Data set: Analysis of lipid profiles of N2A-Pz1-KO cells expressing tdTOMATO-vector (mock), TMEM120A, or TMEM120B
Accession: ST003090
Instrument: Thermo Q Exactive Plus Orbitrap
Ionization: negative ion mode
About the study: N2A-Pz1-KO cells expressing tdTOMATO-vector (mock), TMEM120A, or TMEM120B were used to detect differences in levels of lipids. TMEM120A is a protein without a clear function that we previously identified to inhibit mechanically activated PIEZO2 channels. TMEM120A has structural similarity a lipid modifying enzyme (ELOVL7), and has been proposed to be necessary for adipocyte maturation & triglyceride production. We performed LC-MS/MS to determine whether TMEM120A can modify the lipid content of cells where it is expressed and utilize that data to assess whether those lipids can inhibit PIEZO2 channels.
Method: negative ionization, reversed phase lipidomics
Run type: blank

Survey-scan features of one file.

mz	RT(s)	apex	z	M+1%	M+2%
695.0301	476	6.1e4	-	-	-
374.0138	476	2.5e4	-	-	-
495.3801	476	3.5e4	-	-	-
235.1704	476	2.9e4	-	-	-
281.1759	476	2.3e4	-	-	-
413.2545	476	2.3e4	-	-	-
202.0384	476	2.2e4	-	-	-
228.0575	476	1.9e4	-	-	-
461.1591	477	4.7e4	-	-	-
472.8821	477	4.6e4	-	-	-
484.2702	477	4.1e4	-	-	-
265.0302	477	2.5e4	-	-	-
357.2281	477	2.4e4	-	-	-
699.0242	477	2.4e4	-	-	-
231.9785	477	2.2e4	-	-	-
472.0038	477	2.0e4	-	-	-
476.8762	478	7.1e4	-	-	-
224.0234	478	4.8e4	-	-	-
482.7562	478	4.6e4	-	-	-
483.2623	478	4.5e4	-	-	-
284.9251	478	4.4e4	-	-	-
216.0384	478	3.7e4	-	-	-
301.2020	478	3.5e4	-	-	-
436.8618	478	3.4e4	-	-	-
282.9482	478	3.2e4	-	-	-
380.1594	478	3.2e4	-	-	-
478.8732	478	3.6e4	-	-	-
444.9636	478	3.6e4	-	-	-
548.9130	478	3.0e4	-	-	-
268.9421	478	2.0e4	-	-	-
554.9048	478	2.0e4	-	-	-
223.1340	479	7.5e4	-	-	-
297.0471	479	2.2e4	-	-	-
403.1326	479	2.8e4	-	-	-
497.8604	479	2.2e4	-	-	-
215.0924	479	2.0e4	-	-	-
329.1969	479	2.0e4	-	-	-
293.1795	479	1.9e4	-	-	-
474.8792	480	7.7e4	-	-	-
280.9574	480	3.8e4	-	-	-
224.0234	480	3.7e4	-	-	-
299.1596	480	2.6e4	-	-	-
259.9993	480	2.1e4	-	-	-
447.0348	480	2.0e4	-	-	-
550.9100	480	5.7e4	-	-	-
321.1295	481	3.7e4	-	-	-
338.6335	481	2.2e4	-	-	-
367.2126	481	7.3e4	-	-	-
222.1136	481	3.2e4	-	-	-
483.7641	481	2.4e4	-	-	-
232.9247	481	2.0e4	-	-	-
644.9599	481	2.0e4	-	-	-
468.8444	482	5.4e4	-	-	-
256.1636	482	4.7e4	-	-	-
444.9847	482	3.1e4	-	-	-
470.8416	482	2.3e4	-	-	-
273.2072	482	2.0e4	-	-	-
552.9071	482	4.3e4	-	-	-
495.8633	483	7.6e4	-	-	-
322.8987	483	5.3e4	-	-	-
317.9109	483	3.2e4	-	-	-
744.9542	483	6.3e4	-	-	-
462.8533	483	5.6e4	-	-	-
587.0034	484	2.9e4	-	-	-
481.2467	484	2.5e4	-	-	-
371.2439	484	2.4e4	-	-	-
228.0575	484	2.3e4	-	-	-
311.1864	485	3.5e4	-	-	-
240.0708	485	3.3e4	-	-	-
495.8891	485	2.6e4	-	-	-
485.1357	485	2.5e4	-	-	-
396.9309	485	2.0e4	-	-	-
310.1776	485	3.1e4	-	-	-
337.1633	485	2.5e4	-	-	-
450.3589	486	3.1e4	-	-	-
225.0055	486	2.2e4	-	-	-
567.0063	486	2.1e4	-	-	-
333.2283	486	2.1e4	-	-	-
485.0032	486	3.4e4	-	-	-
271.0199	486	2.5e4	-	-	-
315.2176	486	2.3e4	-	-	-
268.9422	486	2.2e4	-	-	-
417.3222	487	2.5e4	-	-	-
225.0169	487	2.0e4	-	-	-
258.1792	487	7.3e4	-	-	-
237.0380	487	2.1e4	-	-	-
363.2004	487	2.1e4	-	-	-
364.9511	488	2.4e4	-	-	-
319.1932	488	2.3e4	-	-	-
484.7720	488	2.2e4	-	-	-
283.0798	488	4.2e4	1	29	-
496.8828	488	3.0e4	-	-	-
240.1688	488	3.0e4	-	-	-
286.0391	488	2.4e4	-	-	-
253.1448	489	4.0e4	-	-	-
403.0002	489	6.6e4	-	-	-
248.0801	489	4.0e4	-	-	-
593.0205	489	3.0e4	-	-	-
387.1561	489	2.2e4	-	-	-
275.1686	490	4.2e4	-	-	-
237.0409	490	3.2e4	-	-	-
457.2467	490	2.7e4	-	-	-
222.9864	490	2.5e4	-	-	-
433.1405	490	5.9e4	-	-	-
329.1970	490	2.0e4	-	-	-
313.1753	491	5.7e4	-	-	-
391.2854	491	2.0e4	-	-	-
314.9785	491	2.0e4	-	-	-
323.1686	492	5.3e4	-	-	-
339.1789	492	3.1e4	-	-	-
741.0506	492	2.6e4	-	-	-
297.0048	492	2.2e4	-	-	-
227.1654	492	7.8e4	-	-	-
314.1678	492	4.8e4	-	-	-
227.0133	492	2.3e4	-	-	-
354.2037	492	2.2e4	-	-	-
215.1289	492	2.1e4	-	-	-
394.1752	493	6.0e4	-	-	-
277.1445	493	4.3e4	-	-	-
471.2625	493	4.1e4	-	-	-
275.1687	493	3.5e4	-	-	-
277.1637	493	2.8e4	-	-	-
281.1592	493	2.6e4	-	-	-
543.1619	493	2.2e4	-	-	-
226.0577	493	7.9e4	-	-	-
639.1811	493	4.2e4	-	-	-
451.1635	493	2.3e4	-	-	-
789.5505	493	2.1e4	-	-	-
743.0477	493	1.9e4	-	-	-
397.2266	494	6.2e4	-	-	-
313.2385	494	4.0e4	-	-	-
369.1272	494	3.8e4	-	-	-
383.2057	494	3.5e4	-	-	-
485.2788	494	3.0e4	-	-	-
497.0017	494	2.7e4	-	-	-
346.2599	494	2.6e4	-	-	-
483.7641	494	2.3e4	-	-	-
434.1439	494	2.2e4	-	-	-
421.2266	494	6.9e4	-	-	-
482.2546	494	6.6e4	-	-	-
417.1931	494	4.7e4	-	-	-
416.1968	494	2.3e4	-	-	-
259.9993	494	2.1e4	-	-	-
396.1462	495	7.5e4	1	21	-
557.1781	495	7.1e4	-	-	-
280.1555	495	3.7e4	-	-	-
362.9605	495	2.7e4	-	-	-
441.2528	496	3.7e4	-	-	-
235.1615	496	2.5e4	-	-	-
229.0096	496	1.9e4	-	-	-
476.1782	497	3.7e4	-	-	-
247.1704	497	4.6e4	-	-	-
259.1915	497	2.5e4	-	-	-
441.1871	497	2.1e4	-	-	-
455.1874	498	3.0e4	-	-	-
306.1712	498	2.2e4	-	-	-
339.1397	499	5.0e4	-	-	-
794.9528	499	4.5e4	-	-	-
323.1862	499	3.7e4	-	-	-
393.2665	499	3.3e4	-	-	-
343.2126	499	2.5e4	-	-	-
523.1900	499	2.2e4	-	-	-
313.1754	500	4.5e4	-	-	-
302.2337	500	3.0e4	-	-	-
315.2540	501	8.6e4	1	25	-
243.1966	501	8.4e4	-	-	-
321.2200	501	5.4e4	1	25	-
219.1391	501	3.1e4	-	-	-
335.1452	501	2.2e4	-	-	-
381.1659	501	2.7e4	-	-	-
353.2310	503	2.5e4	-	-	-
323.1901	504	5.7e4	-	-	-
267.1603	504	8.6e4	-	-	-
313.1809	504	6.8e4	-	-	-
223.1704	504	2.8e4	-	-	-
263.1653	505	3.2e4	-	-	-
283.1915	506	5.0e4	-	-	-
337.1843	507	3.6e4	-	-	-
235.1704	507	2.6e4	-	-	-
327.1910	508	3.0e4	-	-	-
335.1631	508	2.8e4	-	-	-
349.2403	509	4.1e4	-	-	-
844.9509	509	3.7e4	-	-	-
482.7562	509	3.4e4	-	-	-
299.2229	509	3.3e4	-	-	-
297.2072	509	2.3e4	-	-	-
396.9310	510	2.4e4	-	-	-
458.9795	510	1.9e4	-	-	-
375.1823	510	2.8e4	-	-	-
317.2334	510	2.3e4	-	-	-
788.9776	511	5.4e4	-	-	-
323.2229	511	2.5e4	-	-	-
272.2313	512	7.3e4	-	-	-
248.1657	512	2.4e4	-	-	-
417.1484	512	1.9e4	-	-	-
267.1967	513	3.4e4	-	-	-
327.1912	513	5.8e4	-	-	-
571.1937	513	5.3e4	-	-	-
291.1603	513	4.0e4	-	-	-
367.2164	513	3.5e4	-	-	-
653.1967	513	3.2e4	1	31	-
295.1750	513	2.7e4	-	-	-
390.3226	514	2.9e4	-	-	-
431.2090	514	3.6e4	-	-	-
287.2229	515	5.1e4	-	-	-
383.1430	515	3.1e4	-	-	-
490.1939	515	2.8e4	-	-	-
270.2157	516	8.2e4	-	-	-
410.1620	516	3.3e4	-	-	-
430.2126	516	2.2e4	-	-	-
469.2031	516	2.1e4	-	-	-
489.1905	517	8.6e4	-	-	-
239.1290	517	3.8e4	-	-	-
471.7642	518	2.1e4	-	-	-
239.1290	519	3.6e4	-	-	-
343.1704	519	3.2e4	1	33	-
230.1843	519	3.2e4	-	-	-
456.0170	519	2.3e4	-	-	-
307.1942	519	2.0e4	-	-	-
351.2154	521	2.6e4	-	-	-
285.2437	521	5.0e4	-	-	-
267.1607	522	2.3e4	-	-	-
818.3104	523	3.0e4	-	-	-
221.1548	524	6.0e4	-	-	-
286.2106	525	3.0e4	-	-	-
316.2494	525	2.5e4	-	-	-
224.0235	526	3.3e4	-	-	-
894.9476	526	2.7e4	-	-	-
337.2056	526	8.4e4	1	24	-
403.1950	528	2.4e4	-	-	-
311.2593	529	2.7e4	-	-	-
261.1497	530	2.6e4	-	-	-
293.2124	530	2.4e4	-	-	-
307.1951	531	4.9e4	-	-	-
381.2319	531	3.2e4	-	-	-
231.1391	534	2.2e4	-	-	-
342.1992	534	1.9e4	-	-	-
226.0578	535	7.3e4	-	-	-
359.1477	535	2.3e4	-	-	-
260.0454	535	4.1e4	-	-	-
234.1501	535	2.7e4	-	-	-
424.1777	535	2.1e4	-	-	-
309.1457	536	6.6e4	1	20	-
383.1693	536	3.4e4	-	-	-
252.1518	536	2.0e4	-	-	-
346.1449	537	7.0e4	-	-	-
503.2062	537	5.0e4	-	-	-
239.1290	537	3.2e4	-	-	-
220.9908	538	5.1e4	-	-	-
341.2069	538	3.7e4	-	-	-
585.2093	538	2.7e4	-	-	-
422.2066	539	3.2e4	-	-	-
353.2145	539	3.0e4	-	-	-
276.9919	540	2.7e4	-	-	-
253.1448	541	1.9e4	-	-	-
404.3383	542	5.4e4	1	27	-
619.0204	542	3.0e4	-	-	-
239.1291	543	3.2e4	-	-	-
418.2141	543	3.2e4	-	-	-
409.2363	544	3.0e4	1	37	-
233.0299	544	3.0e4	-	-	-
200.1739	544	8.1e4	-	-	-
295.2280	544	5.3e4	-	-	-
304.1986	544	2.3e4	-	-	-
226.0578	545	6.7e4	-	-	-
279.1578	545	2.2e4	-	-	-
363.1767	545	2.4e4	-	-	-
445.1798	545	2.1e4	-	-	-
305.1950	547	4.4e4	-	-	-
261.1881	547	2.2e4	-	-	-
281.1735	547	7.4e4	-	-	-
303.1794	547	2.1e4	-	-	-
361.2404	547	2.0e4	-	-	-
567.0066	548	2.2e4	-	-	-
233.1548	549	8.1e4	-	-	-
283.2280	549	6.3e4	-	-	-
351.2212	550	2.0e4	-	-	-
381.2261	550	3.2e4	-	-	-
281.2124	551	4.1e4	-	-	-
240.0595	552	3.6e4	-	-	-
405.2475	552	1.9e4	-	-	-
321.2107	553	7.3e4	1	19	-
223.0284	553	4.4e4	-	-	-
330.2652	554	2.4e4	-	-	-
300.2627	555	3.0e4	-	-	-
466.9459	555	2.2e4	-	-	-
435.2520	556	4.7e4	-	-	-
274.1451	556	3.0e4	-	-	-
388.3071	559	3.7e4	-	-	-
339.2905	559	5.1e4	-	-	-
430.3541	559	2.7e4	1	34	-
206.1633	561	2.5e4	-	-	-
315.2542	561	2.5e4	-	-	-
224.0235	561	3.6e4	-	-	-
395.2570	561	1.9e4	-	-	-
545.3556	562	3.0e4	-	-	-
327.1563	562	2.6e4	-	-	-
409.0878	564	2.4e4	-	-	-
211.1705	565	5.3e4	-	-	-
411.0850	565	3.6e4	-	-	-
226.0578	566	7.0e4	-	-	-
412.3435	567	4.0e4	-	-	-
295.1891	567	3.4e4	-	-	-
298.2470	567	5.3e4	-	-	-
428.3385	568	3.5e4	1	21	-
527.1828	568	2.5e4	-	-	-
474.2862	569	3.7e4	-	-	-
201.1773	569	2.1e4	-	-	-
319.2106	569	2.3e4	-	-	-
445.1799	570	4.7e4	1	21	-
363.1767	571	5.6e4	-	-	-
305.1950	571	4.5e4	-	-	-
524.2995	571	4.1e4	1	33	-
356.1869	572	4.7e4	-	-	-
261.1881	572	3.0e4	-	-	-
313.2387	573	3.6e4	-	-	-
388.1555	573	2.4e4	1	38	-
599.0325	573	1.9e4	-	-	-
489.2779	577	3.0e4	1	41	-
351.2155	578	2.7e4	-	-	-
410.3279	584	2.5e4	-	-	-
437.2676	585	3.5e4	-	-	-
226.0579	585	8.0e4	-	-	-
278.1764	586	4.1e4	-	-	-
226.0578	590	7.5e4	-	-	-
233.0299	591	3.7e4	-	-	-
272.2314	592	2.6e4	-	-	-
226.0578	593	7.3e4	-	-	-
665.3554	593	2.4e4	-	-	-
579.0052	593	2.0e4	-	-	-
223.0285	594	6.0e4	-	-	-
241.0567	595	3.3e4	-	-	-
240.0595	596	3.4e4	-	-	-
432.3698	597	4.1e4	-	-	-
226.1896	597	2.4e4	-	-	-
327.2542	598	2.4e4	-	-	-
226.0578	600	7.6e4	-	-	-
332.1742	600	2.0e4	-	-	-
537.0166	601	6.5e4	-	-	-
470.7564	602	2.6e4	-	-	-
306.1349	603	3.2e4	-	-	-
410.9933	603	2.5e4	-	-	-
292.0110	603	2.1e4	-	-	-
201.0257	604	8.5e4	1	16	-
239.1292	604	3.2e4	-	-	-
349.2419	605	3.3e4	1	25	-
201.0257	606	8.6e4	-	-	-
264.0339	609	6.9e4	-	-	-
389.2699	609	6.6e4	-	-	-
233.0298	609	4.3e4	-	-	-
239.0598	610	3.2e4	-	-	-
253.1447	610	2.4e4	-	-	-
236.0417	611	2.8e4	-	-	-
671.2674	611	8.3e4	1	41	35
381.2048	611	5.9e4	1	36	-
237.0412	611	3.3e4	-	-	-
341.2698	611	3.1e4	-	-	-
463.2080	611	2.5e4	-	-	-
204.9425	611	2.4e4	-	-	-
472.0041	611	2.3e4	-	-	-
235.0226	612	8.1e4	-	-	-
264.0337	612	5.7e4	-	-	-
361.2192	612	4.0e4	-	-	-
263.0375	612	3.6e4	-	-	-
203.0347	612	2.8e4	-	-	-
233.0298	612	5.2e4	-	-	-
757.3304	612	5.0e4	-	-	-
344.2298	612	3.1e4	-	-	-
405.2248	613	3.8e4	-	-	-
372.9884	613	2.0e4	-	-	-
395.1896	613	1.9e4	-	-	-
470.0328	613	4.2e4	-	-	-
483.2627	613	3.0e4	-	-	-
293.1758	613	1.9e4	-	-	-
699.2915	614	5.8e4	-	-	-
264.0338	614	5.7e4	1	15	-
345.2261	614	5.3e4	1	20	-
681.2981	614	4.2e4	-	-	-
381.3375	614	3.0e4	1	40	-
758.3339	614	2.0e4	-	-	-
346.2455	614	4.1e4	-	-	-
325.2749	614	2.4e4	-	-	-
313.2749	615	3.2e4	-	-	-
356.1868	615	3.0e4	-	-	-
403.2079	615	2.0e4	-	-	-
321.2048	616	5.3e4	-	-	-
303.2350	616	5.0e4	-	-	-
390.2732	616	2.0e4	-	-	-
569.2300	616	2.0e4	-	-	-
251.2018	616	2.5e4	-	-	-
224.0235	617	4.0e4	-	-	-
337.2054	617	2.3e4	-	-	-
347.2418	617	7.9e4	-	-	-
487.2268	617	2.2e4	-	-	-
239.1291	618	3.7e4	-	-	-
323.2592	618	2.2e4	-	-	-
526.9666	618	1.9e4	-	-	-
358.9950	618	3.3e4	-	-	-
633.0359	621	4.4e4	-	-	-
433.3173	621	3.2e4	-	-	-
